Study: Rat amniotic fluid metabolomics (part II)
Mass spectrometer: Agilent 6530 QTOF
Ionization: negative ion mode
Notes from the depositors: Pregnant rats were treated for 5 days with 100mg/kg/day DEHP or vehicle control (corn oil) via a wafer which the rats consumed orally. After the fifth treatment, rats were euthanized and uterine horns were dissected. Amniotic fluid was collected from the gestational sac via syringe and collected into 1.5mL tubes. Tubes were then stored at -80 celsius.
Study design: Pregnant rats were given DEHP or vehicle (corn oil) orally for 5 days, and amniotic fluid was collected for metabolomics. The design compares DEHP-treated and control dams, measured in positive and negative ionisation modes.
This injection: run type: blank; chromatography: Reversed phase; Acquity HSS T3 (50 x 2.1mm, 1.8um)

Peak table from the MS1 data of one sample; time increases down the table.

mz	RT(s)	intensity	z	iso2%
248.961	1420	1.9e3	-	-
510.268	1420	1.9e3	-	-
68.996	1420	1.5e3	-	-
870.588	1420	6.9e3	1	-
704.437	1420	2.9e3	1	27
599.465	1420	1.5e3	1	-
730.546	1421	3.1e3	1	22
657.497	1421	2.1e3	-	-
831.498	1422	5.8e3	1	-
943.497	1422	4.3e3	1	-
583.353	1422	1.6e3	-	-
679.412	1422	1.6e3	-	-
817.488	1422	1.6e3	-	-
860.610	1422	9.1e3	1	17
875.509	1422	9.0e3	1	16
896.591	1422	7.4e3	1	51
974.604	1422	4.3e3	1	18
803.510	1422	3.7e3	1	45
701.501	1422	3.1e3	-	-
992.563	1422	2.1e3	1	28
685.522	1422	1.7e3	-	-
881.527	1423	4.6e3	1	19
790.538	1423	2.6e3	1	-
351.326	1423	2.1e3	-	-
949.514	1423	1.6e3	1	-
653.500	1424	4.3e3	1	-
865.484	1424	1.7e3	-	-
886.558	1424	1.5e3	1	36
760.558	1424	8.2e3	1	18
684.407	1424	6.9e3	-	-
818.554	1424	6.1e3	1	19
611.409	1424	4.9e3	1	43
659.385	1424	3.7e3	1	-
698.388	1424	2.3e3	1	-
714.552	1424	2.1e3	-	-
641.406	1424	1.6e3	1	-
750.529	1425	6.6e3	1	37
643.468	1425	3.5e3	1	41
765.576	1425	3.4e3	-	-
846.506	1425	2.5e3	1	-
580.444	1425	2.1e3	-	-
649.355	1425	1.9e3	1	-
749.520	1426	2.0e3	-	-
704.447	1426	1.8e3	-	-
721.550	1426	6.1e3	-	-
871.579	1426	3.3e3	-	-
138.894	1426	2.0e3	-	-
691.473	1426	1.9e3	1	56
894.586	1426	1.4e3	-	-
439.379	1427	6.9e3	1	-
822.532	1428	4.9e3	1	-
931.496	1428	3.4e3	1	21
597.393	1428	3.2e3	1	-
819.502	1428	3.2e3	1	-
608.429	1428	2.3e3	-	-
863.508	1428	5.8e3	1	15
363.327	1428	5.0e3	1	-
763.559	1428	4.8e3	1	-
822.526	1428	4.6e3	1	-
869.524	1428	3.8e3	-	-
791.512	1428	3.3e3	-	-
736.546	1428	2.5e3	-	-
999.481	1428	1.7e3	-	-
792.530	1428	1.4e3	-	-
679.513	1429	5.6e3	1	16
669.487	1430	5.5e3	1	44
163.899	1430	3.7e3	-	-
132.869	1430	2.5e3	-	-
119.908	1430	2.9e3	-	-
839.549	1430	2.4e3	1	-
761.539	1430	2.3e3	-	-
326.187	1430	2.2e3	-	-
325.309	1430	1.9e3	-	-
165.895	1430	1.7e3	-	-
866.517	1431	3.1e3	1	-
788.506	1431	2.7e3	1	51
529.426	1431	2.3e3	1	-
640.422	1432	2.4e3	-	-
248.962	1432	1.6e3	-	-
928.488	1432	1.6e3	1	-
554.478	1432	8.8e3	-	-
377.341	1432	2.7e3	1	-
812.550	1433	3.8e3	1	-
844.539	1433	1.6e3	-	-
698.555	1433	1.5e3	1	-
842.517	1433	8.7e3	1	-
764.502	1433	7.1e3	1	42
904.488	1433	3.4e3	1	25
910.502	1433	2.9e3	1	23
972.476	1433	2.5e3	1	24
256.236	1433	1.8e3	-	-
860.478	1434	1.8e3	1	-
403.164	1434	1.5e3	-	-
978.495	1434	1.5e3	1	-
555.444	1434	3.5e3	1	-
481.332	1434	3.4e3	1	49
162.839	1434	2.1e3	-	-
916.532	1434	1.6e3	-	-
848.545	1435	7.1e3	1	-
134.889	1435	3.8e3	-	-
